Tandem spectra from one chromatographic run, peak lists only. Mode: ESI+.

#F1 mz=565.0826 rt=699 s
large [above 30% of base peak]: 116.9681; 195.0359; 371.0538. medium [5-30%]: 89.0602; 268.9497; 310.9961; 329.0069. small [below 5%]: 118.9838; 133.0857; 134.9781; 152.9894; 159.0150; 161.0302; 184.8560; 192.8970; 196.0396; 252.9551; 295.0022; 353.0417; 372.0577; 547.3299.

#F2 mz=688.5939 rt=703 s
large [above 30% of base peak]: 184.0731; 452.5183. medium [5-30%]: 86.0969; 116.9681; 195.0359; 237.0826; 453.5212. small [below 5%]: 57.0706; 71.0860; 92.0181; 92.0243; 125.0002.

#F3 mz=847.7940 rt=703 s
large [above 30% of base peak]: 421.3761; 449.4067. medium [5-30%]: 86.0968; 146.9814; 184.0728; 450.4082. small [below 5%]: 68.9872; 69.0703; 73.0291; 81.0703; 83.0220; 92.0199; 92.0247; 185.0747; 285.0345; 346.3443; 422.3813; 449.4712; 766.5771.

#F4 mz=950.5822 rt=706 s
large [above 30% of base peak]: 184.0729. medium [5-30%]: 86.0968; 124.9997; 756.5519. small [below 5%]: 71.0733; 84.0625; 98.9843; 104.1071; 185.0767; 757.5562.

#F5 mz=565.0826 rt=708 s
large [above 30% of base peak]: 116.9681; 195.0359; 371.0538. medium [5-30%]: 89.0602; 268.9488; 310.9959; 329.0069. small [below 5%]: 92.0229; 118.9835; 133.0856; 134.9786; 152.9891; 159.0143; 184.8555; 192.8972; 196.0393; 353.0431; 372.0559; 547.3300.

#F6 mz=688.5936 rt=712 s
large [above 30% of base peak]: 184.0730; 452.5183. medium [5-30%]: 86.0969; 116.9680; 124.9997; 195.0358; 237.0827; 453.5213. small [below 5%]: 60.0815; 71.0860; 92.0234; 104.1072; 200.2367; 284.3313.

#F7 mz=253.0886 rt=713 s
large [above 30% of base peak]: 59.0611; 108.9267; 116.9680; 168.9836; 195.0361. medium [5-30%]: 92.0230; 126.9370; 132.9627; 150.9550; 193.0023; 211.0304. small [below 5%]: 92.0179; 92.0549; 135.9036; 199.9108.

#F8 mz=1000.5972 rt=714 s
large [above 30% of base peak]: 184.0730. medium [5-30%]: 86.0969; 124.9998; 806.5678; 807.5709. small [below 5%]: 71.0735; 98.9844; 104.1074; 185.0765.

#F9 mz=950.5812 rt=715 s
large [above 30% of base peak]: 184.0730. medium [5-30%]: 86.0969; 124.9998; 756.5523. small [below 5%]: 71.0736; 84.0625; 104.1072; 185.0761; 757.5566.

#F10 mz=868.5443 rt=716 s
large [above 30% of base peak]: 148.0754. medium [5-30%]: 86.0968; 105.0337; 184.0728; 623.5017. small [below 5%]: 64.8921; 91.0544; 95.0859; 146.9811; 270.1871; 286.9642; 320.3537; 373.1638; 428.3456; 461.0174; 742.3766.

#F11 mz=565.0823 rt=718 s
large [above 30% of base peak]: 116.9681; 195.0358; 371.0536. medium [5-30%]: 89.0602; 268.9501; 329.0065. small [below 5%]: 92.0235; 118.9838; 133.0858; 134.9784; 159.0147; 184.8557; 192.8973; 195.0092; 196.0398; 310.9967; 353.0435; 372.0567; 547.3306; 548.3336.

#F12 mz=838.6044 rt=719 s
large [above 30% of base peak]: 184.0730. medium [5-30%]: 86.0969; 124.9997; 780.5507. small [below 5%]: 60.0814; 104.1068; 185.0763; 781.5482.

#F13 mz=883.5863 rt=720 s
large [above 30% of base peak]: 184.0731. medium [5-30%]: 86.0969; 124.9998; 689.5580. small [below 5%]: 71.0734; 92.0222; 104.1070; 185.0765; 283.0183; 690.5596.

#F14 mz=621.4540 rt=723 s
large [above 30% of base peak]: 116.9681; 195.0358. medium [5-30%]: 104.1074. small [below 5%]: 67.0550; 81.0706; 92.0188; 92.0243; 108.0339; 252.0027; 278.3401; 327.9252; 358.0994.

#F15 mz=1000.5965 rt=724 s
large [above 30% of base peak]: 184.0730. medium [5-30%]: 86.0968; 124.9997; 806.5671; 807.5710. small [below 5%]: 71.0735; 104.1073; 185.0761.

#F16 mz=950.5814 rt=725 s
large [above 30% of base peak]: 184.0729. medium [5-30%]: 86.0969; 124.9997; 756.5520. small [below 5%]: 71.0735; 84.0624; 98.9843; 185.0766; 757.5562.

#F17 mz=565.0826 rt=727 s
large [above 30% of base peak]: 116.9681; 195.0358; 371.0537. medium [5-30%]: 89.0601; 268.9494; 310.9957; 329.0071. small [below 5%]: 92.0200; 118.9835; 133.0856; 134.9784; 152.9891; 159.0150; 178.0330; 184.8558; 192.8969; 196.0394; 353.0438; 372.0575; 547.3313.

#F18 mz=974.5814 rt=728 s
large [above 30% of base peak]: 184.0731. medium [5-30%]: 86.0969; 124.9997; 780.5519. small [below 5%]: 71.0735; 92.0233; 98.9845; 104.1073; 146.9816; 185.0773; 779.5412; 781.5574.

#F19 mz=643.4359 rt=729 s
large [above 30% of base peak]: 217.0177. medium [5-30%]: 92.0215; 116.9681; 195.0357; 449.4076. small [below 5%]: 73.0289; 75.9803; 89.0602; 196.0392; 200.9932; 218.0217; 279.1833; 373.6661; 493.5988; 600.2970.

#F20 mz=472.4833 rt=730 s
large [above 30% of base peak]: 324.3620; 367.3672. medium [5-30%]: 92.0213; 116.9678; 195.0354; 237.0825; 325.3653; 368.3711. small [below 5%]: 55.0549; 57.0705; 69.0704; 83.0861; 84.0484; 97.1011; 99.0809; 101.0600; 324.3233; 361.1949.

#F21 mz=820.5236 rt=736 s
large [above 30% of base peak]: 86.0969; 162.9551; 184.0732; 761.4484; 820.5247. medium [5-30%]: 71.0735; 92.0225; 198.0892. small [below 5%]: 81.0704; 112.0932; 124.9996; 186.1069; 189.1034; 557.3950.

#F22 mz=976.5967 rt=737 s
large [above 30% of base peak]: 184.0730. medium [5-30%]: 86.0969; 124.9998; 782.5680; 783.5713. small [below 5%]: 71.0736; 86.9534; 98.9844; 104.1073; 185.0766.

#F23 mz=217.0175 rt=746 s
large [above 30% of base peak]: 217.0174. medium [5-30%]: 74.0969; 86.0967; 92.0212; 98.0965; 116.9679; 130.0320. small [below 5%]: 73.1032; 109.0841.

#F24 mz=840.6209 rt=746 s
large [above 30% of base peak]: 184.0731. medium [5-30%]: 86.0969; 124.9997; 782.5663. small [below 5%]: 60.0814; 92.0190; 92.0250; 185.0765; 783.5674.

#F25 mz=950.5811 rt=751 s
large [above 30% of base peak]: 184.0731. medium [5-30%]: 86.0969; 124.9998; 756.5527. small [below 5%]: 84.0625; 104.1071; 185.0768; 757.5552.

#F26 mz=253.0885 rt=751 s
large [above 30% of base peak]: 59.0612; 108.9268; 116.9681; 168.9838; 195.0359. medium [5-30%]: 126.9372; 132.9632; 150.9548; 193.0022; 211.0306. small [below 5%]: 75.0462; 81.0701; 90.9164; 92.0191; 92.0246; 98.9842; 118.9851; 150.9731; 196.0404.

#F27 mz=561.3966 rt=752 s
large [above 30% of base peak]: 116.9681; 195.0360. medium [5-30%]: 92.0230. small [below 5%]: 50.0618; 69.0706; 81.0705; 83.0858; 100.1126; 103.0723; 109.1015; 122.8971; 184.0746; 196.0405; 205.2270; 269.0653; 390.8393; 395.3087; 455.7297.

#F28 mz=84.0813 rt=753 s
large [above 30% of base peak]: 53.0031; 55.0550; 84.0812. medium [5-30%]: 56.9322; 81.9923.

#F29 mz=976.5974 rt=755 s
large [above 30% of base peak]: 184.0730. medium [5-30%]: 86.0969; 124.9998; 782.5679. small [below 5%]: 71.0735; 86.9532; 104.1074; 185.0765; 783.5703.

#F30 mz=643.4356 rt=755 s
large [above 30% of base peak]: 217.0176. medium [5-30%]: 116.9680; 195.0357; 449.4079. small [below 5%]: 73.0291; 92.0188; 92.0248; 117.9719; 156.9315; 196.0396; 218.0212; 242.0466; 256.8922; 450.4114; 510.0044.

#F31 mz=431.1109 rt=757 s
large [above 30% of base peak]: 116.9681; 195.0358; 237.0825. medium [5-30%]: 92.0200; 134.9781; 165.0909. small [below 5%]: 79.9854; 85.0654; 118.9848; 166.0929; 238.0867; 324.3651; 378.8969; 381.3626.

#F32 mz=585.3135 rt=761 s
large [above 30% of base peak]: 116.9680; 195.0358. medium [5-30%]: 102.0552; 385.2732; 386.2759. small [below 5%]: 58.0658; 67.0548; 73.0289; 79.0548; 81.0703; 89.0600; 91.0544; 93.0703; 95.0858; 105.0701; 107.0855; 119.0861; 134.9788; 152.9887; 256.2632; 302.2080.

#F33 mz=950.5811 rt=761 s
large [above 30% of base peak]: 184.0731. medium [5-30%]: 86.0969; 124.9998; 756.5526. small [below 5%]: 84.0625; 104.1075; 185.0765; 757.5567.

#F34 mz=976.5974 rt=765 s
large [above 30% of base peak]: 184.0731; 782.5682. medium [5-30%]: 86.0969; 124.9998; 783.5744. small [below 5%]: 71.0735; 86.9534; 92.0212; 98.9845; 104.1071; 185.0767.

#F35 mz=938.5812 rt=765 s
large [above 30% of base peak]: 184.0731. medium [5-30%]: 86.0969; 124.9997; 744.5527. small [below 5%]: 92.0211; 98.9846; 104.1072; 185.0761; 745.5570.

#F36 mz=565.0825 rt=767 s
large [above 30% of base peak]: 116.9680; 195.0358; 371.0536. medium [5-30%]: 89.0601; 268.9489; 310.9935; 329.0063. small [below 5%]: 92.0191; 118.9836; 133.0859; 134.9786; 159.0152; 161.0301; 184.8555; 192.8971; 196.0393; 353.0427; 372.0568; 547.3285.

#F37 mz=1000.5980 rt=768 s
large [above 30% of base peak]: 184.0730. medium [5-30%]: 86.0969; 124.9997; 806.5671; 807.5707. small [below 5%]: 71.0735; 98.9844; 104.1073; 185.0763.

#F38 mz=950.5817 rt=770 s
large [above 30% of base peak]: 184.0730. medium [5-30%]: 86.0969; 124.9996; 756.5522. small [below 5%]: 71.0735; 84.0625; 98.9844; 104.1070; 185.0763; 757.5568.

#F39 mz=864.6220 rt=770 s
large [above 30% of base peak]: 184.0731. medium [5-30%]: 86.0969; 124.9998; 806.5674. small [below 5%]: 60.0814; 71.0735; 92.0225; 104.1072; 185.0763; 807.5704.

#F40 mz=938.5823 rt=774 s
large [above 30% of base peak]: 184.0731. medium [5-30%]: 86.0969; 124.9998; 744.5524; 745.5500. small [below 5%]: 92.0194; 185.0771; 744.4250.

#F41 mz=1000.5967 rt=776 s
large [above 30% of base peak]: 184.0730. medium [5-30%]: 86.0969; 124.9998; 806.5678; 807.5710. small [below 5%]: 71.0736; 98.9844; 104.1073; 185.0765.

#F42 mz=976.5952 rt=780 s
large [above 30% of base peak]: 184.0731. medium [5-30%]: 86.0969; 124.9998; 782.5677; 783.5728. small [below 5%]: 86.9527; 92.0194; 104.1069; 185.0765.

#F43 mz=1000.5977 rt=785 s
large [above 30% of base peak]: 184.0730. medium [5-30%]: 86.0969; 124.9997; 806.5674; 807.5707. small [below 5%]: 71.0735; 98.9844; 104.1072; 185.0765.

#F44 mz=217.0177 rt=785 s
large [above 30% of base peak]: 116.9681; 217.0178. medium [5-30%]: 60.0393; 62.0158; 74.0971; 92.0219; 130.0325; 134.9787; 166.1707.

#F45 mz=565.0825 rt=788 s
large [above 30% of base peak]: 116.9680; 195.0357; 371.0535. medium [5-30%]: 89.0600; 268.9496; 310.9955; 329.0054. small [below 5%]: 118.9838; 133.0857; 134.9783; 159.0145; 161.0299; 184.8554; 192.8975; 196.0396; 252.9538; 372.0569; 547.3292.

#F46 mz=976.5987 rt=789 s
large [above 30% of base peak]: 184.0731. medium [5-30%]: 86.0969; 116.9681; 124.9997; 195.0360; 782.5681. small [below 5%]: 86.9531; 92.0203; 98.9845; 104.1068; 185.0764; 783.5718.

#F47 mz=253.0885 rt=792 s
large [above 30% of base peak]: 59.0611; 108.9267; 116.9680; 168.9837; 195.0361. medium [5-30%]: 92.0179; 92.0237; 126.9370; 132.9630; 150.9555; 150.9731; 193.0025. small [below 5%]: 64.9137; 90.9163.

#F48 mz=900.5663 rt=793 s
large [above 30% of base peak]: 184.0729. medium [5-30%]: 86.0968; 124.9997; 185.0765; 706.5353. small [below 5%]: 71.0734; 87.0999; 92.0226; 98.9842; 104.1070; 186.0773; 705.5797; 707.5406.

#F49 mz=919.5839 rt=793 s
large [above 30% of base peak]: 146.9814; 542.4899; 725.5549. medium [5-30%]: 86.0968; 92.0221; 543.4919; 666.4830; 726.5590. small [below 5%]: 69.0705; 71.0734; 188.1003; 220.0566; 280.2617; 397.4142; 502.4962; 588.9736; 667.4807; 725.4212.

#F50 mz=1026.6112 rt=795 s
large [above 30% of base peak]: 184.0730; 832.5828. medium [5-30%]: 86.0969; 124.9997; 833.5850. small [below 5%]: 71.0735; 98.9841; 104.1071; 185.0762.

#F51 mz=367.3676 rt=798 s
large [above 30% of base peak]: 324.3618. medium [5-30%]: 69.0692; 83.0845; 325.3649; 367.3683. small [below 5%]: 55.0538; 57.0694; 57.0726; 69.0734; 71.0847; 83.0901; 85.1001; 92.0201; 97.0999; 111.1153.

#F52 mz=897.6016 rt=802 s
large [above 30% of base peak]: 184.0728. medium [5-30%]: 86.0968; 124.9996; 703.5729. small [below 5%]: 104.1071; 185.0763; 704.5762.

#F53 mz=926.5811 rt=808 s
large [above 30% of base peak]: 184.0730. medium [5-30%]: 86.0969; 124.9997; 732.5524. small [below 5%]: 71.0735; 92.0218; 104.1071; 185.0763; 733.5557.

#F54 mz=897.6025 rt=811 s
large [above 30% of base peak]: 184.0730. medium [5-30%]: 86.0969; 124.9997; 703.5732. small [below 5%]: 104.1072; 185.0765; 704.5767.

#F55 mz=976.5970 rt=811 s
large [above 30% of base peak]: 184.0729. medium [5-30%]: 86.0969; 124.9997; 782.5677. small [below 5%]: 71.0735; 86.9533; 98.9843; 104.1073; 185.0765; 783.5710.

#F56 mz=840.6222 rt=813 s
large [above 30% of base peak]: 184.0729. medium [5-30%]: 86.0968; 124.9997; 782.5675. small [below 5%]: 60.0815; 71.0734; 92.0182; 92.0246; 185.0763; 783.5741.

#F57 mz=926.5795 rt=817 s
large [above 30% of base peak]: 184.0730. medium [5-30%]: 86.0969; 124.9997; 732.5515; 733.5542. small [below 5%]: 92.0201; 98.9844; 185.0773.

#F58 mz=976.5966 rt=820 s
large [above 30% of base peak]: 184.0730. medium [5-30%]: 86.0969; 124.9997; 782.5677; 783.5704. small [below 5%]: 71.0735; 86.9534; 98.9843; 104.1072; 184.0472; 185.0764.

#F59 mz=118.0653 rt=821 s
large [above 30% of base peak]: 59.0499. medium [5-30%]: 88.9371; 118.0651. small [below 5%]: 58.0659; 72.0448; 72.0813; 77.0391; 95.0495; 105.0450; 114.9525.

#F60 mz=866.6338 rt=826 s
large [above 30% of base peak]: 184.0730. medium [5-30%]: 86.0969; 124.9998; 808.5837. small [below 5%]: 60.0815; 102.0552; 104.1072; 185.0761; 651.5338; 809.5865.

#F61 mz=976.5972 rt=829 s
large [above 30% of base peak]: 184.0730. medium [5-30%]: 86.0969; 124.9997; 782.5676. small [below 5%]: 71.0736; 86.9534; 98.9843; 104.1072; 185.0765; 783.5708.

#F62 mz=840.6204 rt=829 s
large [above 30% of base peak]: 184.0730. medium [5-30%]: 86.0969; 124.9998; 782.5683. small [below 5%]: 60.0815; 71.0736; 104.1071; 185.0766; 783.5720.

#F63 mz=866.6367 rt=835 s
large [above 30% of base peak]: 184.0731. medium [5-30%]: 86.0969; 124.9997; 605.5404; 651.5342; 808.5837. small [below 5%]: 60.0815; 67.0549; 71.0861; 79.0548; 81.0704; 85.1019; 91.0546; 93.0703; 95.0860; 102.0553; 109.1016; 185.0771; 603.5358; 604.5360; 606.5461; 809.5813.

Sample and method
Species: Homo sapiens
Instrument: Q-Exactive MS
Study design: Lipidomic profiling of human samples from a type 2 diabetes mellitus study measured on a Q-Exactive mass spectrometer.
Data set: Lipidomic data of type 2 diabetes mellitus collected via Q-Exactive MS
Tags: metabolomics
